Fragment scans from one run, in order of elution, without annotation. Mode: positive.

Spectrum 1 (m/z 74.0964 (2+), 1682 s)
strong (>30%): 74.096
medium (5-30%): 57.034
weak (<5%): 56.050

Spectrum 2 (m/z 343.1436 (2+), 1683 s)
strong (>30%): 86.060 139.003 157.013 263.146
medium (5-30%): 57.070 74.060 98.060 110.060 158.081 176.092 221.124 246.119 261.030
weak (<5%): 186.087

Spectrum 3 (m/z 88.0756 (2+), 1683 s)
strong (>30%): 70.065 88.076
weak (<5%): 56.050 60.045 71.049 71.069 72.998

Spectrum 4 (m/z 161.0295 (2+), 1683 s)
strong (>30%): 119.019 137.030
medium (5-30%): 87.044 101.008 143.036 161.029 179.040
weak (<5%): 133.065

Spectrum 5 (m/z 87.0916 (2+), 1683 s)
strong (>30%): 70.065 87.092
medium (5-30%): 59.049
weak (<5%): 59.061 69.034

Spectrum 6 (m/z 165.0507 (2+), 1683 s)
strong (>30%): 119.019 142.035
medium (5-30%): 69.034 81.070 95.085 101.008 109.101 119.086 123.080 124.024 137.030 137.096 147.081 160.045

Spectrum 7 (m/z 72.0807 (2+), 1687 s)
strong (>30%): 72.081
weak (<5%): 55.055 57.058

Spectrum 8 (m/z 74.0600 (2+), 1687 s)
strong (>30%): 74.060
medium (5-30%): 56.050 57.034

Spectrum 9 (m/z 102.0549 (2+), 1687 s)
strong (>30%): 56.050
medium (5-30%): 57.070 58.074 60.045 60.081 74.060 84.044 84.081 102.055
weak (<5%): 58.065 74.096

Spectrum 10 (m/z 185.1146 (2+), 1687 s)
strong (>30%): 119.019 120.019 162.043 185.115
medium (5-30%): 69.070 83.085 97.065 102.009 107.086 109.101 138.030 143.036 144.033 149.096

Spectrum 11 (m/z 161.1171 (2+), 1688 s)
strong (>30%): 119.019 137.029
medium (5-30%): 87.044 101.008 143.035 179.040
weak (<5%): 120.020 133.065 179.057

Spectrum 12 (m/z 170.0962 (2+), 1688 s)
strong (>30%): 170.096
medium (5-30%): 92.049 93.057 111.092
weak (<5%): 124.006

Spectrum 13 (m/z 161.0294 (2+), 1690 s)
strong (>30%): 119.019 137.030
medium (5-30%): 101.008 143.035 161.030 179.040
weak (<5%): 87.044

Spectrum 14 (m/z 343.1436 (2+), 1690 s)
strong (>30%): 139.003 157.013 263.146
medium (5-30%): 57.070 74.060 86.060 98.060 110.060 158.081 176.092 221.124 246.119 261.030
weak (<5%): 186.087

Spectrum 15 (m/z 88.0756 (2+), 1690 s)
strong (>30%): 70.065 88.076
weak (<5%): 60.045 71.049 71.069 72.998

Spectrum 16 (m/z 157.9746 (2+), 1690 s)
strong (>30%): 98.975 116.972 116.986 152.969
medium (5-30%): 57.935 93.956 131.995 134.959 134.996 170.980
weak (<5%): 75.945 175.985

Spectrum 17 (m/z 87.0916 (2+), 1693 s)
strong (>30%): 70.065 87.092
medium (5-30%): 59.049
weak (<5%): 59.061 69.034

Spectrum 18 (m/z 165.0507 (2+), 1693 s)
strong (>30%): 119.019 142.035
medium (5-30%): 69.034 95.085 101.008 107.086 109.101 119.086 124.024 137.030 160.046
weak (<5%): 57.070 81.070 123.080

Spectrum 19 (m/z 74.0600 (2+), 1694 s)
strong (>30%): 74.060
medium (5-30%): 56.050 57.034

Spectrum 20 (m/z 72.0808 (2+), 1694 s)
strong (>30%): 72.081
medium (5-30%): 55.055
weak (<5%): 57.058

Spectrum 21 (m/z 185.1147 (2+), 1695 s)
strong (>30%): 119.019 120.019 185.115
medium (5-30%): 55.055 69.070 83.085 97.065 102.009 107.086 109.101 138.030 143.036 162.043 180.042

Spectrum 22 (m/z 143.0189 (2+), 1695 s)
strong (>30%): 119.019 137.030
medium (5-30%): 101.008 102.009 120.019 138.030 161.046

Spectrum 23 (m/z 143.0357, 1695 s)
strong (>30%): 119.019
medium (5-30%): 101.008 120.019 137.030 138.030 143.035
weak (<5%): 102.009

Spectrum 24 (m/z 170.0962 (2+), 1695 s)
strong (>30%): 170.096
medium (5-30%): 92.049 93.057 111.092
weak (<5%): 70.065 124.006

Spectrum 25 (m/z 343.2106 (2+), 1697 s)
strong (>30%): 86.060 139.003 157.013 263.146
medium (5-30%): 57.070 74.060 98.060 110.060 111.008 158.081 176.092 221.124 246.119 261.030

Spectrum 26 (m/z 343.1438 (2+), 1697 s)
strong (>30%): 86.060 139.003 157.013 263.146
medium (5-30%): 57.070 74.060 98.060 110.060 111.008 158.081 176.092 221.124 246.119 261.030

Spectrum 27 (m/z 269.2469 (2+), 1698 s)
strong (>30%): 139.003 157.013
medium (5-30%): 55.055 57.070 69.070 71.086 81.070 83.085 95.085 97.101 109.101 111.008 121.101 135.117

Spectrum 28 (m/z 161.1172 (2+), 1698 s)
strong (>30%): 119.019
medium (5-30%): 87.044 101.008 137.030 143.035 179.040
weak (<5%): 120.019 133.065

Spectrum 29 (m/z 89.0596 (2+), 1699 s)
strong (>30%): 72.081 89.060
medium (5-30%): 58.029 72.044

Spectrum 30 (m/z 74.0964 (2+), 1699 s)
strong (>30%): 74.096
medium (5-30%): 57.034
weak (<5%): 56.050 91.622

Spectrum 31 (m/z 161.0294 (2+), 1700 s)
strong (>30%): 119.019 137.030
medium (5-30%): 87.044 101.008 143.035 161.030 179.040
weak (<5%): 120.020 133.065

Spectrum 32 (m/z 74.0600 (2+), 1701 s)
strong (>30%): 74.060
medium (5-30%): 56.050 57.034

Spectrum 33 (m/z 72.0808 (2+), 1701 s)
strong (>30%): 72.081
medium (5-30%): 55.055
weak (<5%): 57.058 60.520

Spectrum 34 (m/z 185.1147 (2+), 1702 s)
strong (>30%): 119.019 120.020 185.115
medium (5-30%): 55.055 69.070 93.070 102.009 107.086 109.101 137.030 138.030 143.035 144.033 162.043

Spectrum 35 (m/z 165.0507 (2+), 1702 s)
strong (>30%): 119.019 142.035
medium (5-30%): 69.034 81.070 95.086 101.008 109.101 119.086 123.081 124.024 137.030 147.081 147.117 160.045

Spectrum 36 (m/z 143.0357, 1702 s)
strong (>30%): 119.019
medium (5-30%): 101.008 102.009 120.020 137.030 138.030 143.035

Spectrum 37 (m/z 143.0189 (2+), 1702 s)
strong (>30%): 119.019 137.030
medium (5-30%): 101.008 102.009 120.020 138.030 161.046

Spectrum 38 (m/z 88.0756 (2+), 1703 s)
strong (>30%): 70.065 88.076
weak (<5%): 60.045 71.049 71.069 72.998

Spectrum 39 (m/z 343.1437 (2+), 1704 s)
strong (>30%): 86.060 139.003 157.013 263.146
medium (5-30%): 57.070 70.065 74.060 98.060 110.060 176.092 204.098 221.124 246.119 261.030

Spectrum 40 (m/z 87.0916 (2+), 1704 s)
strong (>30%): 70.065 87.092
medium (5-30%): 59.049
weak (<5%): 59.061

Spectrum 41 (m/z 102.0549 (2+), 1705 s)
strong (>30%): 56.050
medium (5-30%): 57.070 58.074 60.045 60.081 74.060 84.044 102.055
weak (<5%): 58.065 74.096 84.081 85.028

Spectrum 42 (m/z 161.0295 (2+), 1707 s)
strong (>30%): 119.019 137.030
medium (5-30%): 87.044 101.008 143.035 161.030 179.040
weak (<5%): 120.020

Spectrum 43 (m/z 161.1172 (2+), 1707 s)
strong (>30%): 119.019 137.030
medium (5-30%): 87.044 101.008 143.035 179.040
weak (<5%): 120.019 133.065

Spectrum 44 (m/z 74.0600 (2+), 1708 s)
strong (>30%): 74.060
medium (5-30%): 56.050 57.034

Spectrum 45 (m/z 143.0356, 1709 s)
strong (>30%): 119.019
medium (5-30%): 101.008 102.009 120.020 137.030 138.030 143.035

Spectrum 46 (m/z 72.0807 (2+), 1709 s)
strong (>30%): 72.081
medium (5-30%): 55.055
weak (<5%): 57.058 60.520

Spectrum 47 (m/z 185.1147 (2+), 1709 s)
strong (>30%): 119.019 120.020 185.115
medium (5-30%): 69.070 83.085 102.009 107.086 109.101 121.101 125.096 129.018 138.030 143.035 162.043

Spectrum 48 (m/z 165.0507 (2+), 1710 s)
strong (>30%): 119.019 142.035
medium (5-30%): 57.070 69.034 81.070 95.086 101.008 109.101 119.086 124.024 137.030 160.045
weak (<5%): 123.117 137.096

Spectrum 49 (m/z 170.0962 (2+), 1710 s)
strong (>30%): 170.096
medium (5-30%): 92.049 93.057
weak (<5%): 111.092

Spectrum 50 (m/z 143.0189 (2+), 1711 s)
strong (>30%): 119.019
medium (5-30%): 101.008 102.009 120.019 137.030 138.030 161.046

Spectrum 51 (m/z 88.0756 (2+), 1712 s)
strong (>30%): 70.065 88.076
weak (<5%): 60.045 71.049 71.068 72.998

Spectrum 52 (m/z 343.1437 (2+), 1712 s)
strong (>30%): 139.003 157.013 263.146
medium (5-30%): 57.070 74.060 86.060 98.060 110.060 111.008 158.081 176.092 221.124 246.119 261.030

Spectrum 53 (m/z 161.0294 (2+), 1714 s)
strong (>30%): 119.019 137.030
medium (5-30%): 101.008 143.035 161.030 179.040
weak (<5%): 87.044 120.020 133.065

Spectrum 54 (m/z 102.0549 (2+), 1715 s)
strong (>30%): 56.050 84.044
medium (5-30%): 57.070 58.073 60.045 60.081 74.060 84.081 102.055
weak (<5%): 58.065 74.096

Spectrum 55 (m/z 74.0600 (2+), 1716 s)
strong (>30%): 74.060
medium (5-30%): 56.050 57.034

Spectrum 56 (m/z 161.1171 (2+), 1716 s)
strong (>30%): 119.019
medium (5-30%): 101.008 137.030 143.035 179.040
weak (<5%): 87.044 120.020 133.065

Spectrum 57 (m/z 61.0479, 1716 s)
strong (>30%): 61.048
medium (5-30%): 61.042

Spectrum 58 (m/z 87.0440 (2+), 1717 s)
strong (>30%): 70.065 87.044
medium (5-30%): 59.049 59.061
weak (<5%): 69.034 91.622

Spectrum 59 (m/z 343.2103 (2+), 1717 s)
strong (>30%): 86.060 139.003 157.013 263.146
medium (5-30%): 57.070 74.060 98.060 110.060 111.008 158.081 176.092 221.124 246.119 261.030

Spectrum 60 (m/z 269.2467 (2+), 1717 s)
strong (>30%): 57.070 139.003 157.013
medium (5-30%): 69.070 81.070 83.085 93.070 95.086 97.101 109.101 111.008 121.101 135.117 149.132

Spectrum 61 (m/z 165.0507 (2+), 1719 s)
strong (>30%): 119.019 142.035
medium (5-30%): 57.070 69.034 95.086 101.008 107.086 109.101 119.085 123.081 124.024 137.030 147.117 160.045

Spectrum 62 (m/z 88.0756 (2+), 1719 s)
strong (>30%): 70.065 88.076
weak (<5%): 60.045 71.049 71.069 72.998

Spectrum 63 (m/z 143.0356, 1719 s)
strong (>30%): 119.019 137.030
medium (5-30%): 101.008 120.020 138.030 143.035
weak (<5%): 102.009

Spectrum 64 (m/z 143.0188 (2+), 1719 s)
strong (>30%): 119.019
medium (5-30%): 101.008 120.019 137.029 138.030 161.046
weak (<5%): 102.009

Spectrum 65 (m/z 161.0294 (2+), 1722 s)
strong (>30%): 119.019 137.030
medium (5-30%): 101.008 143.035 161.030 179.040
weak (<5%): 87.044 120.019 133.065

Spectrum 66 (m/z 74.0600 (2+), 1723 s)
strong (>30%): 74.060
medium (5-30%): 56.050 57.034

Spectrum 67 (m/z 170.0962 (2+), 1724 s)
strong (>30%): 170.096
medium (5-30%): 92.049 93.057 111.092
weak (<5%): 70.065

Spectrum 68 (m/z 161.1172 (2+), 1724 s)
strong (>30%): 119.019 137.030
medium (5-30%): 101.008 143.035 179.040
weak (<5%): 87.044 120.020 133.065

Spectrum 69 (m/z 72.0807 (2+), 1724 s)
strong (>30%): 72.081
medium (5-30%): 55.055
weak (<5%): 57.058 60.520 69.525

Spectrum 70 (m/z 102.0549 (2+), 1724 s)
strong (>30%): 56.050 84.044
medium (5-30%): 57.070 58.074 60.045 60.081 74.060 84.081 102.055
weak (<5%): 58.065 74.096

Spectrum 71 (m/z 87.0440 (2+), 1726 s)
strong (>30%): 70.065 87.044
medium (5-30%): 59.049 59.061
weak (<5%): 69.034

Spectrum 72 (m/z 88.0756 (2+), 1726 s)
strong (>30%): 70.065 88.076
weak (<5%): 53.039 56.050 60.045 71.049 71.068 72.998 91.622

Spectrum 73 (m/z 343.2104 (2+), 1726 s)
strong (>30%): 139.003 157.013 263.146
medium (5-30%): 57.070 74.060 86.060 98.060 176.092 221.124 246.119 261.030
weak (<5%): 85.028 111.008 186.087

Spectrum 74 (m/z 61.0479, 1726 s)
strong (>30%): 61.048
medium (5-30%): 61.042

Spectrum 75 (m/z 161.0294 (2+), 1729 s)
strong (>30%): 119.019
medium (5-30%): 101.008 137.030 143.035 161.030 179.040
weak (<5%): 87.044 120.020

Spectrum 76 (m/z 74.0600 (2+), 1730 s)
strong (>30%): 74.060
medium (5-30%): 56.050 57.034

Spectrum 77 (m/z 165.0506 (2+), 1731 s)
strong (>30%): 119.019 142.035
medium (5-30%): 69.034 95.086 101.008 109.101 119.086 123.080 124.024 137.030 160.045
weak (<5%): 57.070 81.070 147.081

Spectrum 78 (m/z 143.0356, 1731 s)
strong (>30%): 119.019
medium (5-30%): 101.008 102.009 120.019 137.029 138.030 143.035

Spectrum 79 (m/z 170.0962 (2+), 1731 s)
strong (>30%): 170.096
medium (5-30%): 92.049 93.057 111.092
weak (<5%): 68.050 70.065

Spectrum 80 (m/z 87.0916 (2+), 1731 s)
strong (>30%): 70.065 87.092
medium (5-30%): 59.049
weak (<5%): 53.039 59.061 69.034

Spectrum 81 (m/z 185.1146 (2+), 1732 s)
strong (>30%): 119.019 120.019 138.030 162.043 185.115
medium (5-30%): 69.070 83.085 97.101 102.009 107.086 109.101 137.030 143.035 180.041

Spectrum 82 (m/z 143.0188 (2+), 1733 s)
strong (>30%): 119.019
medium (5-30%): 101.008 102.009 120.019 137.030 138.030 161.046

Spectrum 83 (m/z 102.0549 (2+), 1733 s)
strong (>30%): 56.050 84.044
medium (5-30%): 57.070 58.074 60.045 60.081 74.060 84.081 102.055
weak (<5%): 58.065 74.096

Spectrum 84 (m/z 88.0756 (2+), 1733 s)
strong (>30%): 70.065 88.076
weak (<5%): 53.039 60.045 71.049 71.069 72.998

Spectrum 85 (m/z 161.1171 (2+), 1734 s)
strong (>30%): 119.019 137.030
medium (5-30%): 87.044 101.008 143.035 179.040
weak (<5%): 120.020 133.065 179.057

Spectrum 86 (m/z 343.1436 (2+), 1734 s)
strong (>30%): 139.003 157.013 263.146
medium (5-30%): 57.070 74.060 86.060 98.060 111.008 176.092 221.124 246.119 261.030
weak (<5%): 110.060 158.081

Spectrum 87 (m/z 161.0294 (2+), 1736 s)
strong (>30%): 119.019 137.030
medium (5-30%): 87.044 101.008 143.035 161.030 179.040
weak (<5%): 133.065 179.057

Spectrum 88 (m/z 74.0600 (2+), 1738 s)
strong (>30%): 74.060
medium (5-30%): 56.050 57.034

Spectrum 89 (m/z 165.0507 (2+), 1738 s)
strong (>30%): 119.019 142.035
medium (5-30%): 57.070 69.034 81.070 95.086 101.008 109.101 119.086 123.080 124.024 137.030 147.080 160.046

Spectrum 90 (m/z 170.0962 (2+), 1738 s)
strong (>30%): 170.096
medium (5-30%): 92.049 93.057 111.092
weak (<5%): 70.065

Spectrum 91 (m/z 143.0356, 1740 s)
strong (>30%): 119.019 137.030
medium (5-30%): 101.008 120.019 138.030 143.035
weak (<5%): 102.009

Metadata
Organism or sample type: Mus musculus
Instrument: Thermo Exactive Plus Orbitrap
Treatment: cystine starvation plus LPS
Genotype: wild type
Material: bone marrow-derived macrophages
Time: 9 h
Method: HILIC, positive mode
Sample: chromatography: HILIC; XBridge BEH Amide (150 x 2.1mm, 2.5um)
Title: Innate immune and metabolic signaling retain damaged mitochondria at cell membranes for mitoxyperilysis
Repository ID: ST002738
